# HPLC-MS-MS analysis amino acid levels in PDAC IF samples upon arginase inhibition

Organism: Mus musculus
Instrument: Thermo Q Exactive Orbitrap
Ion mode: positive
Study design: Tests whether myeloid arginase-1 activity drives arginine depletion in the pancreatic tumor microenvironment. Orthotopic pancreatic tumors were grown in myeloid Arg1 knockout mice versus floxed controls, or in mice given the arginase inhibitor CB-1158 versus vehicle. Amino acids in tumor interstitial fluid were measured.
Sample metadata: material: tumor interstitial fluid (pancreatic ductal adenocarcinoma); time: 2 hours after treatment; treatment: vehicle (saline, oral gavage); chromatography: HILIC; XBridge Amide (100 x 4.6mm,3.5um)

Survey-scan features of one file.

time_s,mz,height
371,200.0421,7.9e4
371,491.1468,6.1e4
371,121.0503,6.0e4
371,117.0444,5.3e4
371,123.0844,4.3e4
371,263.2047,3.7e4
371,217.0492,3.5e4
371,254.9607,3.4e4
372,286.2009,7.0e5
372,332.2426,3.7e5
372,225.0717,1.2e5
372,240.0275,7.6e4
372,181.0366,7.3e4
372,263.0313,5.6e4
372,136.1120,4.3e4
372,230.9163,4.0e4
372,214.1799,3.7e4
372,225.1889,3.3e4
374,150.0581,4.5e5
374,315.1334,3.7e5
374,206.0772,2.8e5
374,240.0653,2.7e5
374,185.0211,2.4e5
374,183.0612,2.0e5
374,218.0333,1.9e5
374,297.9907,1.6e5
374,423.1534,1.3e5
374,166.0512,1.2e5
374,429.3175,9.3e4
374,224.0875,8.7e4
374,260.0440,8.2e4
374,182.0257,7.9e4
374,181.0215,7.0e4
374,274.2011,5.9e4
374,161.9926,5.1e4
374,259.0600,4.9e4
374,208.0748,4.9e4
374,340.9700,4.8e4
374,440.1811,4.7e4
374,247.1073,4.5e4
